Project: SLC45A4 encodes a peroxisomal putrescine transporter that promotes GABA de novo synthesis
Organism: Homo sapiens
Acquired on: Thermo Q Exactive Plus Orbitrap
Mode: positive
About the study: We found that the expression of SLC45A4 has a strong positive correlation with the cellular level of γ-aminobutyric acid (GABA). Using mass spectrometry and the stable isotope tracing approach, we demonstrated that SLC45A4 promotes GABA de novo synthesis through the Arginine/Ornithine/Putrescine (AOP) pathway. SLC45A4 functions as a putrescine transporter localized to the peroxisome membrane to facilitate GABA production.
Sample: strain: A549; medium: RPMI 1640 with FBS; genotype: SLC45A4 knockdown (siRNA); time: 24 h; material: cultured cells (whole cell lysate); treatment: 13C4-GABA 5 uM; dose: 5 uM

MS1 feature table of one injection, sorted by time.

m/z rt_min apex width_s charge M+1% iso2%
336.310 2.06 1.3e5 13 - - -
416.373 2.06 1.2e5 17 - - -
129.102 2.06 1.0e5 75 - - -
235.154 2.06 1.0e5 15 - - -
191.127 2.06 9.1e4 18 - - -
207.992 2.06 8.2e4 28 - - -
157.049 2.06 7.5e4 27 - - -
306.263 2.06 6.6e4 15 - - -
207.017 2.06 6.5e4 4 - - -
110.060 2.06 5.8e4 6 - - -
194.997 2.06 5.7e4 5 - - -
292.284 2.06 5.7e4 19 - - -
262.164 2.06 5.2e4 15 - - -
252.216 2.06 5.0e4 5 - - -
243.083 2.06 4.9e4 20 - - -
266.174 2.06 4.3e4 21 - - -
194.153 2.06 4.2e4 15 - - -
246.170 2.06 3.9e4 13 - - -
169.002 2.06 3.8e4 3 - - -
163.133 2.07 1.9e5 17 - - -
192.138 2.07 1.3e5 16 - - -
371.315 2.07 1.3e5 89 - - -
381.253 2.07 1.2e5 24 - - -
329.243 2.07 1.1e5 13 - - -
117.091 2.07 1.1e5 14 - - -
135.101 2.07 1.1e5 11 - - -
252.180 2.07 9.2e4 13 - - -
256.154 2.07 9.1e4 36 - - -
205.993 2.07 9.0e4 76 - - -
247.226 2.07 8.6e4 38 - - -
203.091 2.07 6.9e4 22 - - -
316.320 2.07 6.0e4 8 - - -
324.216 2.07 5.6e4 14 - - -
178.986 2.07 5.5e4 3 - - -
183.078 2.07 5.4e4 11 - - -
237.169 2.07 4.8e4 10 - - -
308.206 2.07 4.7e4 11 - - -
267.195 2.07 4.3e4 17 - - -
165.091 2.07 4.3e4 19 - - -
268.175 2.07 3.5e4 6 - - -
308.279 2.07 2.3e5 22 1 19 -
224.186 2.07 1.7e5 12 - - -
117.102 2.07 1.6e5 13 - - -
207.159 2.07 1.6e5 14 - - -
234.133 2.07 1.6e5 92 - - -
310.222 2.07 1.4e5 17 - - -
158.154 2.07 1.3e5 16 - - -
326.253 2.07 1.2e5 15 - - -
399.250 2.07 1.1e5 19 - - -
259.154 2.07 1.1e5 19 - - -
264.253 2.07 1.1e5 20 - - -
388.341 2.07 1.0e5 26 - - -
165.112 2.07 1.0e5 9 - - -
208.169 2.07 9.4e4 12 - - -
327.007 2.07 9.3e4 94 - - -
122.096 2.07 8.8e4 9 - - -
191.164 2.07 8.6e4 13 - - -
324.274 2.07 7.9e4 16 - - -
293.195 2.07 7.5e4 21 - - -
296.206 2.07 7.3e4 12 - - -
266.196 2.07 6.9e4 11 - - -
182.117 2.07 6.2e4 244 - - -
352.305 2.07 5.8e4 16 - - -
158.096 2.07 5.8e4 34 - - -
229.199 2.07 5.7e4 17 - - -
167.106 2.07 5.7e4 9 - - -
172.097 2.07 5.5e4 2 - - -
115.075 2.07 5.4e4 11 - - -
177.148 2.07 4.9e4 11 - - -
354.284 2.07 4.4e4 7 - - -
225.196 2.07 3.9e4 20 - - -
163.968 2.08 2.1e5 29 - - -
102.034 2.08 1.2e5 10 - - -
165.965 2.08 1.2e5 24 - - -
310.201 2.08 1.0e5 14 - - -
167.964 2.08 9.4e4 13 - - -
101.060 2.08 9.3e4 17 - - -
268.211 2.08 7.2e4 11 - - -
367.237 2.08 5.7e4 18 - - -
324.237 2.08 5.3e4 11 - - -
741.525 2.08 1.6e5 5 - - -
309.226 2.08 1.3e5 16 - - -
738.541 2.08 1.2e5 4 - - -
491.308 2.08 7.2e4 2 - - -
249.206 2.08 6.8e4 11 - - -
179.128 2.08 6.7e4 7 - - -
128.107 2.08 6.6e4 11 - - -
168.102 2.08 6.5e4 16 - - -
909.544 2.08 6.3e4 7 - - -
208.154 2.08 5.8e4 14 - - -
182.138 2.08 5.0e4 9 - - -
162.969 2.08 4.9e4 37 - - -
815.634 2.09 1.1e5 5 - - -
887.562 2.09 9.6e4 4 1 50 -
822.597 2.09 7.3e4 4 - - -
525.338 2.09 7.1e4 3 - - -
302.305 2.09 6.9e4 5 - - -
793.554 2.09 6.4e4 3 - - -
198.149 2.09 4.6e4 5 - - -
800.614 2.09 1.4e5 4 - - -
